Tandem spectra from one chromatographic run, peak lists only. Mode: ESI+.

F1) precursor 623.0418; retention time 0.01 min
289.945 50
331.956 55
351.962 125
393.968 192
413.981 104
415.973 125
455.987 162
475.995 186
477.990 336
540.006 999
541.007 138
558.015 237
559.027 54

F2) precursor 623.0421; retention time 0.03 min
289.944 51
291.939 54
331.955 59
351.962 106
352.949 47
393.971 151
413.978 116
415.974 145
455.989 165
475.992 154
477.001 44
477.990 344
478.988 67
540.007 999
541.017 96
558.021 238

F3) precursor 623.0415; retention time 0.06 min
331.950 67
333.951 50
351.957 53
353.957 59
393.973 179
413.975 138
415.974 142
455.986 150
457.988 53
475.994 188
477.988 332
540.006 999
541.010 88
558.017 281
559.015 64

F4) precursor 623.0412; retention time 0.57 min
289.940 70
329.957 48
331.954 118
351.956 67
373.966 63
393.969 123
413.977 167
415.971 110
455.986 135
457.985 55
475.993 234
477.990 352
478.991 71
540.006 999
541.009 109
558.019 241
559.020 54

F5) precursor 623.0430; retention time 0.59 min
289.942 46
329.959 50
331.955 115
333.952 46
393.972 154
413.982 115
415.974 97
455.990 153
457.979 73
475.994 262
477.990 344
478.996 72
540.005 999
541.007 71
558.015 247
559.019 53

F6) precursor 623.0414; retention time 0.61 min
331.955 52
354.940 43
393.972 168
395.965 42
413.976 59
415.975 81
455.989 160
457.985 43
475.993 138
477.990 307
540.006 993
541.003 65
558.016 254
623.033 999

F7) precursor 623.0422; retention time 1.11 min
247.933 46
267.947 43
292.922 47
331.957 98
333.953 69
351.961 44
373.961 56
393.971 177
413.977 122
415.976 149
455.986 254
457.978 51
475.994 193
477.990 450
478.988 83
539.938 50
540.006 999
541.015 142
558.021 260
559.022 56

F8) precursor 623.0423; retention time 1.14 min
289.948 40
292.922 42
331.956 67
351.962 61
352.943 40
353.964 40
373.967 62
391.971 50
393.971 164
413.979 69
415.973 130
455.983 155
457.988 94
475.995 233
477.988 370
478.991 45
540.006 999
541.010 109
558.020 328
559.023 60

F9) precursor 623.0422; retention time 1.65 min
125.991 81
289.939 43
290.928 40
351.964 82
393.971 175
395.976 48
413.977 147
415.972 138
416.960 41
455.987 151
457.985 72
475.994 109
477.988 384
478.993 53
540.006 933
541.010 91
558.021 256
623.033 999

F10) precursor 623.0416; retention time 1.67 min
289.942 48
331.952 94
333.950 44
351.960 104
353.956 48
393.973 223
394.969 47
395.964 56
413.982 66
414.958 46
415.973 163
455.990 162
457.991 52
475.993 216
477.990 325
540.006 876
541.008 156
558.017 365
623.033 999

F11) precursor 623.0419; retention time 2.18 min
269.934 45
289.944 79
331.955 79
351.955 55
393.970 217
413.975 137
415.970 165
455.988 184
475.996 184
477.990 421
478.987 49
540.005 999
541.010 136
558.016 230
559.018 60

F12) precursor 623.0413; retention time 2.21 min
289.944 77
311.949 55
331.953 85
351.959 67
353.954 81
393.971 202
413.979 97
415.973 116
455.988 167
457.981 54
475.994 223
477.989 429
540.005 999
541.008 140
558.013 361
559.012 60

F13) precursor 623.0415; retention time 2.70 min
208.963 36
289.945 34
290.927 45
331.959 58
351.962 56
373.965 43
393.971 154
413.973 60
415.975 69
455.989 186
457.988 57
475.993 200
477.990 305
540.006 930
541.009 80
558.018 301
559.016 45
623.033 999

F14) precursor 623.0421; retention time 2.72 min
168.004 44
269.939 62
289.949 52
331.954 94
351.961 51
353.959 45
393.969 158
413.977 129
415.970 155
455.989 127
457.983 94
475.993 215
477.991 411
478.990 66
540.006 999
541.008 113
558.021 339
559.020 54

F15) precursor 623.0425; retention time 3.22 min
206.969 41
245.937 41
290.931 48
291.938 50
331.958 99
351.960 74
373.962 50
393.974 153
395.973 67
413.981 95
415.974 118
455.987 158
457.987 43
475.992 120
477.987 282
540.006 857
541.014 116
558.015 274
623.034 999

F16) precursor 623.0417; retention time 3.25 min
125.990 38
289.941 48
290.925 46
331.951 50
373.960 40
393.970 190
413.971 134
415.971 113
455.990 171
457.982 43
475.994 148
477.990 358
540.006 999
541.015 83
558.016 348

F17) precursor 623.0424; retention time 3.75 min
331.954 52
351.959 119
352.953 54
393.973 164
413.974 164
415.971 129
455.989 152
457.981 64
475.992 278
477.988 364
539.946 59
540.008 999
541.011 144
558.019 342
559.017 82

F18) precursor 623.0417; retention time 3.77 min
287.950 45
289.943 68
331.953 88
351.968 45
373.964 52
393.973 193
395.968 50
413.978 97
415.967 77
455.988 162
457.981 57
475.995 169
477.991 362
478.992 51
540.006 999
541.013 94
558.016 283
559.021 52
623.034 984

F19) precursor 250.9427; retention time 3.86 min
84.960 999
88.953 57
98.974 99
110.971 74
112.994 68
114.968 66
131.003 109
131.934 91
136.929 62
149.012 84
158.928 228
158.999 74
162.923 75
168.911 59
168.935 63
176.938 165
184.952 76
188.970 60
194.954 136
198.917 91
200.944 99
212.947 71

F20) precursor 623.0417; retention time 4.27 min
331.956 48
351.956 64
393.968 192
413.979 178
415.974 71
455.989 177
457.990 59
475.998 271
477.989 396
540.007 999
541.005 148
558.017 319

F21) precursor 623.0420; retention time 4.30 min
267.939 50
289.941 62
331.955 70
333.945 54
393.971 210
413.976 113
415.977 100
416.965 51
455.989 185
457.981 71
475.994 352
476.997 54
477.991 494
540.005 999
541.010 118
558.016 281
559.013 51

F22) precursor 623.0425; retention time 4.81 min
289.945 43
331.954 73
391.979 35
393.972 193
395.966 51
413.976 119
415.971 133
455.993 138
457.981 44
475.996 191
477.989 289
478.988 39
540.007 866
541.008 96
558.016 210
623.033 999

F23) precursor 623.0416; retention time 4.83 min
289.949 46
331.953 106
351.962 61
353.962 50
393.972 152
413.975 116
415.972 78
455.985 146
475.993 294
477.990 356
478.990 41
540.006 999
541.009 138
558.018 318

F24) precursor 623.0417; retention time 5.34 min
289.945 64
309.953 59
331.954 88
351.957 53
353.956 44
393.974 137
395.966 48
413.973 116
415.972 128
455.987 284
457.985 75
475.996 238
477.992 344
478.990 59
540.007 999
541.011 114
542.009 52
558.016 368

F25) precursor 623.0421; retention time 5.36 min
289.942 60
331.953 77
353.957 85
371.970 43
393.969 163
413.977 151
415.973 129
455.989 234
457.987 57
475.990 281
477.989 378
478.992 54
540.007 999
541.009 170
558.018 230

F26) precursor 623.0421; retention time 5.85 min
125.992 45
289.944 42
291.941 43
331.953 84
333.950 56
391.976 52
393.972 114
395.966 44
413.978 113
415.971 177
455.987 218
457.984 62
475.993 168
477.988 413
540.006 999
541.009 170
558.018 320
559.014 47

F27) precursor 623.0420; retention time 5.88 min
125.991 57
289.947 75
291.941 51
331.955 133
351.961 46
353.955 45
393.970 194
413.978 98
415.971 146
455.990 155
475.996 145
477.988 302
540.006 999
541.007 181
558.015 316

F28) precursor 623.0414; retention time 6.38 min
289.940 53
331.950 88
351.959 77
353.957 55
393.970 158
413.984 62
415.971 113
455.988 149
457.988 92
475.991 164
477.993 372
478.978 70
540.004 999
541.009 106
558.022 281

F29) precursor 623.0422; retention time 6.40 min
289.946 60
291.938 62
331.958 90
333.953 45
351.956 50
373.964 43
393.974 197
395.963 60
413.977 81
415.974 162
455.988 210
457.981 79
475.996 158
477.988 412
478.986 65
540.007 999
541.007 146
542.010 44
558.017 400

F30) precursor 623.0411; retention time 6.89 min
274.935 49
289.947 72
331.955 115
351.961 89
353.954 79
371.971 51
393.970 165
395.969 55
413.972 224
415.972 101
416.963 64
455.988 178
457.983 51
475.995 244
477.990 347
478.983 42
540.005 999
541.000 98
558.021 326
602.018 57

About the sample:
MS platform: maXis
Run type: blank
Project: IBD Severity Part 2 Human Samples
Tags: Human, IBD, Fecal, Serum
